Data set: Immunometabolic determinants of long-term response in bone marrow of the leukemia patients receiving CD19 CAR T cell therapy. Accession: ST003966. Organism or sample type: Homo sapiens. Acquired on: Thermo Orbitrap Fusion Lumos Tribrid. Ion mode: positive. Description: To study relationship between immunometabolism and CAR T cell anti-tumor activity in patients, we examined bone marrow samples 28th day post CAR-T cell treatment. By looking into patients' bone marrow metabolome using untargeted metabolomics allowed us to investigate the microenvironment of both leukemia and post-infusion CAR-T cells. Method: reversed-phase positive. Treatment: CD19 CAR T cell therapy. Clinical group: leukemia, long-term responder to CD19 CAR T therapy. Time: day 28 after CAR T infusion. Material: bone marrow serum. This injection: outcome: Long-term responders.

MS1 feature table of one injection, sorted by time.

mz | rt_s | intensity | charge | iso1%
599.2496 | 519 | 1.4e6 | 1 | 42
193.1587 | 519 | 7.7e5 | - | -
279.0933 | 520 | 1.4e6 | - | -
530.3706 | 520 | 8.1e5 | 2 | 54
591.3139 | 520 | 8.1e5 | - | -
569.3319 | 520 | 8.0e5 | - | -
478.1975 | 520 | 7.9e5 | - | -
552.3849 | 520 | 7.2e5 | 2 | 83
586.3585 | 521 | 2.4e6 | 1 | 32
486.3451 | 521 | 7.7e5 | 2 | 68
508.3584 | 521 | 8.1e5 | 2 | 56
269.2111 | 521 | 7.1e5 | - | -
394.2951 | 522 | 9.5e5 | - | -
486.3638 | 522 | 9.0e5 | - | -
415.3209 | 523 | 2.8e6 | 1 | 32
644.4002 | 523 | 1.8e6 | 1 | 43
530.3899 | 523 | 7.9e5 | - | -
398.3118 | 523 | 7.8e5 | - | -
223.0638 | 524 | 2.6e6 | - | -
302.3056 | 524 | 1.3e6 | - | -
442.3376 | 524 | 1.0e6 | 1 | 29
255.1591 | 525 | 2.7e6 | - | -
523.3588 | 526 | 4.3e6 | - | -
257.1932 | 526 | 3.6e6 | - | -
583.2551 | 526 | 3.3e6 | 1 | 26
178.2892 | 526 | 3.0e6 | - | -
497.1712 | 526 | 1.2e6 | 1 | 32
346.2224 | 526 | 1.0e6 | - | -
225.1487 | 526 | 1.0e6 | - | -
647.4449 | 526 | 9.1e5 | - | -
478.1971 | 526 | 8.5e5 | - | -
102.0338 | 526 | 8.4e5 | - | -
167.0128 | 526 | 8.2e5 | - | -
124.0868 | 526 | 7.8e5 | - | -
669.4583 | 526 | 7.6e5 | - | -
308.1358 | 527 | 2.6e6 | - | -
123.0804 | 527 | 2.4e6 | - | -
649.2505 | 527 | 1.3e6 | - | -
498.3457 | 527 | 1.1e6 | - | -
165.9828 | 527 | 7.3e5 | - | -
343.2955 | 529 | 1.2e6 | - | -
603.4191 | 529 | 8.2e5 | 2 | 68
625.4317 | 529 | 7.7e5 | 2 | 77
240.2324 | 529 | 6.8e5 | - | -
383.3307 | 530 | 9.2e5 | - | -
444.2228 | 530 | 4.4e6 | 1 | 22
397.3103 | 530 | 2.0e6 | - | -
449.1782 | 530 | 1.6e6 | - | -
472.3031 | 530 | 1.3e6 | - | -
339.2683 | 530 | 8.1e5 | - | -
506.2405 | 530 | 7.8e5 | - | -
172.1697 | 531 | 1.8e6 | - | -
581.4058 | 531 | 7.0e5 | - | -
480.2128 | 531 | 2.2e6 | 1 | 35
445.1775 | 531 | 2.0e6 | 1 | 30
467.1592 | 531 | 8.0e5 | - | -
100.5099 | 533 | 3.9e6 | - | -
538.3499 | 533 | 8.3e5 | - | -
409.1858 | 534 | 4.3e6 | 1 | 24
632.4579 | 534 | 9.2e5 | 1 | 38
352.2245 | 534 | 8.9e5 | - | -
698.4788 | 534 | 7.3e5 | 2 | 54
226.1229 | 535 | 2.0e6 | 1 | 17
149.0233 | 536 | 1.9e6 | - | -
588.4317 | 536 | 1.4e6 | 1 | 25
177.0548 | 536 | 1.0e6 | - | -
100.5099 | 537 | 4.2e6 | - | -
544.4054 | 537 | 1.5e6 | 1 | 34
372.3106 | 537 | 3.5e6 | - | -
597.2705 | 538 | 2.1e6 | 1 | 42
209.1536 | 538 | 4.4e6 | 1 | 13
500.3793 | 538 | 1.5e6 | 1 | 35
583.2537 | 538 | 1.0e6 | 1 | 41
582.2464 | 538 | 7.5e5 | - | -
111.5191 | 539 | 3.1e6 | - | -
644.4004 | 539 | 1.2e6 | 1 | 37
397.3103 | 539 | 1.1e6 | 1 | 28
610.4266 | 539 | 7.3e5 | 2 | 51
415.3209 | 539 | 7.2e5 | - | -
456.3532 | 540 | 1.4e6 | 1 | 29
480.3448 | 541 | 2.9e6 | 1 | 31
209.1172 | 542 | 3.1e6 | - | -
768.5380 | 542 | 2.0e6 | - | -
251.1277 | 542 | 1.9e6 | - | -
419.3019 | 542 | 8.9e5 | - | -
237.1851 | 542 | 1.3e6 | - | -
255.1955 | 542 | 1.2e6 | - | -
178.2881 | 542 | 1.1e6 | - | -
412.3269 | 542 | 1.1e6 | - | -
463.2327 | 543 | 3.4e6 | 1 | 28
460.2036 | 543 | 2.8e6 | 1 | 26
311.1855 | 543 | 2.8e6 | - | -
398.3266 | 543 | 2.4e6 | 1 | 24
526.2646 | 543 | 1.9e6 | - | -
593.3563 | 543 | 1.6e6 | 1 | 28
112.0179 | 543 | 4.5e6 | - | -
331.0023 | 543 | 2.3e6 | - | -
440.2773 | 543 | 1.4e6 | 1 | 23
251.0001 | 543 | 1.0e6 | - | -
252.9972 | 543 | 7.7e5 | - | -
171.1380 | 544 | 1.1e6 | - | -
178.2890 | 544 | 8.9e5 | - | -
516.3166 | 545 | 1.8e6 | 1 | 32
305.2478 | 545 | 1.4e6 | - | -
521.2724 | 545 | 9.6e5 | - | -
446.2904 | 545 | 7.7e5 | - | -
343.2095 | 545 | 7.4e5 | - | -
172.1696 | 545 | 2.2e6 | - | -
362.2174 | 545 | 1.9e6 | 1 | 18
382.2798 | 545 | 1.1e6 | - | -
140.9857 | 546 | 2.7e6 | - | -
378.2404 | 546 | 2.3e6 | 1 | 21
734.5258 | 546 | 1.4e6 | 1 | 49
480.2127 | 546 | 1.3e6 | - | -
778.5510 | 546 | 1.0e6 | 1 | 55
262.2530 | 546 | 7.9e5 | - | -
330.3366 | 546 | 1.2e6 | - | -
683.4735 | 547 | 7.2e5 | - | -
548.3712 | 548 | 1.3e6 | 1 | 35
415.3209 | 549 | 6.8e5 | - | -
112.0179 | 549 | 5.3e6 | - | -
194.1176 | 549 | 3.9e6 | - | -
115.9640 | 549 | 2.6e6 | - | -
690.4996 | 549 | 1.9e6 | 1 | 41
515.3663 | 550 | 1.2e6 | 1 | 23
537.3793 | 550 | 1.2e6 | 2 | 46
427.1670 | 550 | 7.5e5 | - | -
646.4735 | 550 | 2.5e6 | 1 | 36
285.0944 | 550 | 1.9e6 | 1 | 22
559.3921 | 550 | 8.2e5 | 2 | 81
602.4475 | 551 | 3.1e6 | 1 | 32
378.2122 | 551 | 2.9e6 | 1 | 17
406.2436 | 551 | 9.3e5 | - | -
429.1825 | 551 | 7.0e5 | - | -
515.8681 | 551 | 7.6e5 | - | -
178.2874 | 552 | 8.2e5 | - | -
492.3169 | 552 | 7.7e5 | 1 | 26
540.3659 | 553 | 3.0e6 | 1 | 24
493.3534 | 553 | 1.4e6 | 2 | 55
558.4211 | 554 | 3.1e6 | 1 | 33
449.3273 | 554 | 1.8e6 | 2 | 40
471.3401 | 554 | 1.6e6 | 2 | 47
676.4650 | 554 | 7.7e5 | 2 | 72
119.0855 | 554 | 4.8e6 | - | -
281.1383 | 554 | 1.6e6 | - | -
135.0804 | 554 | 1.5e6 | - | -
453.1680 | 554 | 1.5e6 | 1 | 27
632.4391 | 554 | 1.1e6 | 2 | 66
250.1187 | 555 | 1.6e6 | - | -
880.6196 | 555 | 7.3e5 | 1 | 47
514.3948 | 555 | 3.3e6 | 1 | 27
116.9619 | 555 | 3.1e6 | - | -
610.4266 | 555 | 1.7e6 | 1 | 22
211.1329 | 555 | 1.5e6 | - | -
654.4526 | 555 | 1.0e6 | - | -
319.0732 | 557 | 3.3e6 | - | -
588.4131 | 557 | 2.1e6 | - | -
836.5936 | 557 | 1.5e6 | 1 | 49
427.3141 | 557 | 1.5e6 | 2 | 41
321.0703 | 557 | 1.1e6 | - | -
313.2375 | 557 | 8.1e5 | - | -
792.5677 | 558 | 3.1e6 | 1 | 39
610.9281 | 558 | 1.0e6 | - | -
668.4682 | 558 | 8.9e5 | 2 | 41
588.9154 | 558 | 1.2e6 | 2 | 38
140.9857 | 559 | 3.9e6 | - | -
470.3687 | 559 | 2.3e6 | 1 | 29
566.4006 | 559 | 2.1e6 | 2 | 59
727.4999 | 559 | 7.8e5 | - | -
748.5414 | 560 | 3.5e6 | 1 | 47
544.3871 | 560 | 3.0e6 | - | -
705.4860 | 560 | 1.0e6 | 2 | 71
209.1536 | 561 | 7.9e5 | - | -
295.1542 | 561 | 5.2e6 | 1 | 14
263.1278 | 561 | 4.3e6 | - | -
394.0972 | 561 | 3.7e6 | 1 | 25
317.1361 | 561 | 3.4e6 | - | -
249.1486 | 561 | 2.4e6 | - | -
178.2879 | 561 | 1.9e6 | - | -
427.1669 | 561 | 1.6e6 | 1 | 23
390.1000 | 561 | 1.6e6 | - | -
339.1179 | 561 | 1.2e6 | - | -
399.1485 | 561 | 9.9e5 | - | -
394.0711 | 561 | 9.8e5 | - | -
351.0736 | 561 | 8.9e5 | - | -
374.1275 | 561 | 7.5e5 | - | -
728.0021 | 561 | 7.2e5 | - | -
135.0440 | 561 | 7.0e5 | - | -
510.3554 | 562 | 5.1e6 | 1 | 29
704.5155 | 562 | 4.7e6 | 1 | 34
281.1382 | 562 | 3.8e6 | - | -
522.3746 | 562 | 2.9e6 | 2 | 71
544.8891 | 562 | 1.6e6 | - | -
683.4736 | 562 | 1.6e6 | 2 | 80
277.1433 | 562 | 1.2e6 | - | -
227.2008 | 562 | 1.2e6 | - | -
235.1330 | 562 | 1.0e6 | - | -
438.1197 | 562 | 8.1e5 | - | -
116.9619 | 562 | 3.7e6 | - | -
491.8480 | 563 | 9.3e5 | 2 | 77
